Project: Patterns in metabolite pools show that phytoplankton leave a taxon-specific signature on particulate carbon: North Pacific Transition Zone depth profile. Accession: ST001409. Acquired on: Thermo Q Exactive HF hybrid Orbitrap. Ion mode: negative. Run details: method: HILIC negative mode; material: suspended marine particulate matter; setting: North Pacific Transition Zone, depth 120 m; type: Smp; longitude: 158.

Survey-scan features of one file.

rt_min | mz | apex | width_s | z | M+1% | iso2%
19.54 | 148.051 | 5.8e5 | 4 | - | - | -
19.54 | 122.035 | 5.6e5 | 5 | - | - | -
19.54 | 136.051 | 5.0e5 | 4 | - | - | -
19.56 | 60.870 | 6.8e5 | 12 | - | - | -
19.57 | 61.017 | 1.4e6 | 7 | - | - | -
19.59 | 60.967 | 1.6e6 | 11 | - | - | -
19.68 | 60.983 | 1.0e6 | 15 | - | - | -
19.68 | 190.975 | 6.3e5 | 311 | - | - | -
19.73 | 60.870 | 6.7e5 | 5 | - | - | -
19.77 | 61.017 | 6.3e5 | 17 | - | - | -
19.82 | 61.001 | 8.6e5 | 8 | - | - | -
19.95 | 98.966 | 2.7e6 | 70 | - | - | -
20.04 | 60.983 | 1.1e6 | 15 | - | - | -
20.06 | 106.040 | 4.5e6 | 5 | 1 | 4 | -
20.06 | 107.035 | 1.8e6 | 4 | - | - | -
20.06 | 109.040 | 1.5e6 | 6 | - | - | -
20.06 | 83.024 | 1.2e6 | 5 | - | - | -
20.06 | 132.056 | 8.6e5 | 5 | - | - | -
20.06 | 91.029 | 7.7e5 | 5 | - | - | -
20.06 | 145.051 | 6.9e5 | 5 | - | - | -
20.15 | 114.935 | 8.9e5 | 63 | - | - | -
20.22 | 60.983 | 1.0e6 | 12 | - | - | -
20.24 | 61.001 | 1.0e6 | 6 | - | - | -
20.27 | 61.001 | 1.2e6 | 289 | - | - | -
20.29 | 132.983 | 2.6e6 | 102 | - | - | -
20.29 | 123.901 | 1.0e6 | 38 | - | - | -
20.38 | 60.983 | 8.3e5 | 7 | - | - | -
20.39 | 60.870 | 7.7e5 | 9 | - | - | -
20.41 | 60.983 | 1.0e6 | 17 | - | - | -
20.42 | 106.040 | 3.8e6 | 11 | - | - | -
20.42 | 109.040 | 1.4e6 | 5 | - | - | -
20.42 | 107.035 | 1.4e6 | 11 | - | - | -
20.42 | 83.024 | 1.3e6 | 5 | - | - | -
20.42 | 145.051 | 6.0e5 | 10 | - | - | -
20.42 | 148.051 | 5.1e5 | 10 | - | - | -
20.44 | 61.017 | 6.8e5 | 8 | - | - | -
20.48 | 122.035 | 5.3e5 | 7 | - | - | -
20.56 | 132.983 | 2.8e6 | 20 | - | - | -
20.56 | 76.990 | 1.4e6 | 394 | - | - | -
20.57 | 60.967 | 1.7e6 | 12 | - | - | -
20.59 | 61.017 | 1.5e6 | 11 | - | - | -
20.72 | 107.035 | 1.5e6 | 10 | - | - | -
20.77 | 60.983 | 1.2e6 | 11 | - | - | -
20.77 | 60.870 | 6.7e5 | 15 | - | - | -
20.86 | 61.002 | 5.6e5 | 9 | - | - | -
20.92 | 60.983 | 1.0e6 | 9 | - | - | -
20.94 | 133.984 | 7.3e5 | 272 | - | - | -
20.97 | 60.967 | 1.3e6 | 7 | - | - | -
20.98 | 61.017 | 1.2e6 | 6 | - | - | -
21.03 | 90.970 | 1.7e6 | 156 | - | - | -
21.03 | 60.869 | 6.9e5 | 15 | - | - | -
21.06 | 62.996 | 7.3e6 | 233 | - | - | -
21.06 | 132.983 | 2.6e6 | 19 | - | - | -
21.09 | 107.035 | 1.2e6 | 5 | - | - | -
21.09 | 60.983 | 1.0e6 | 5 | - | - | -
21.12 | 74.993 | 8.8e6 | 399 | - | - | -
21.12 | 61.115 | 7.3e5 | 21 | - | - | -
21.12 | 60.870 | 6.6e5 | 17 | - | - | -
21.13 | 61.017 | 5.1e5 | 15 | - | - | -
21.16 | 98.966 | 2.2e6 | 95 | - | - | -
21.19 | 114.935 | 7.8e5 | 102 | - | - | -
21.24 | 123.901 | 8.8e5 | 70 | - | - | -
21.25 | 60.967 | 1.3e6 | 13 | - | - | -
21.30 | 60.983 | 1.0e6 | 14 | - | - | -
21.36 | 83.024 | 1.4e6 | 15 | - | - | -
21.45 | 60.983 | 1.2e6 | 10 | - | - | -
21.59 | 132.983 | 2.6e6 | 35 | - | - | -
21.59 | 60.870 | 6.0e5 | 7 | - | - | -
21.65 | 61.017 | 1.1e6 | 10 | - | - | -
21.69 | 60.983 | 1.0e6 | 14 | - | - | -
21.80 | 60.967 | 1.1e6 | 8 | - | - | -
21.89 | 60.983 | 9.5e5 | 6 | - | - | -
21.94 | 60.967 | 1.1e6 | 6 | - | - | -
21.95 | 132.983 | 2.7e6 | 11 | - | - | -
21.95 | 98.966 | 1.4e6 | 3 | - | - | -
21.95 | 60.983 | 1.0e6 | 5 | - | - | -
21.98 | 106.040 | 5.6e7 | 4 | 1 | 5 | -
21.98 | 107.035 | 2.1e7 | 4 | - | - | -
21.98 | 145.051 | 8.2e6 | 4 | - | - | -
21.98 | 148.051 | 7.6e6 | 3 | - | - | -
21.98 | 132.056 | 6.4e6 | 4 | - | - | -
21.98 | 131.035 | 5.6e6 | 3 | - | - | -
21.98 | 163.062 | 5.2e6 | 3 | - | - | -
21.98 | 124.051 | 5.1e6 | 3 | - | - | -
21.98 | 105.045 | 4.7e6 | 4 | - | - | -
21.98 | 118.040 | 4.3e6 | 4 | - | - | -
21.98 | 120.056 | 4.0e6 | 4 | - | - | -
21.98 | 121.051 | 3.9e6 | 4 | - | - | -
21.98 | 133.051 | 3.6e6 | 4 | - | - | -
21.98 | 175.062 | 3.5e6 | 3 | - | - | -
21.98 | 130.040 | 3.5e6 | 4 | - | - | -
21.98 | 150.067 | 3.5e6 | 4 | - | - | -
21.98 | 123.055 | 2.8e6 | 3 | - | - | -
21.98 | 159.067 | 2.5e6 | 4 | - | - | -
21.98 | 82.040 | 2.5e6 | 3 | - | - | -
21.98 | 162.067 | 2.5e6 | 4 | - | - | -
21.98 | 157.051 | 2.3e6 | 4 | - | - | -
21.98 | 189.078 | 2.3e6 | 4 | - | - | -
21.98 | 160.051 | 2.1e6 | 3 | - | - | -
21.98 | 147.067 | 2.1e6 | 4 | - | - | -
21.98 | 173.046 | 2.0e6 | 3 | - | - | -
21.98 | 187.062 | 1.9e6 | 4 | - | - | -
21.98 | 177.078 | 1.9e6 | 3 | - | - | -
21.98 | 171.067 | 1.8e6 | 4 | - | - | -
21.98 | 202.073 | 1.4e6 | 4 | - | - | -
21.98 | 172.062 | 1.3e6 | 4 | - | - | -
21.98 | 135.056 | 1.2e6 | 3 | - | - | -
21.98 | 110.043 | 1.1e6 | 4 | - | - | -
21.98 | 201.078 | 1.1e6 | 4 | - | - | -
21.98 | 216.089 | 1.0e6 | 6 | - | - | -
21.98 | 146.072 | 8.8e5 | 4 | - | - | -
21.98 | 134.071 | 8.0e5 | 6 | - | - | -
21.98 | 121.028 | 7.9e5 | 4 | - | - | -
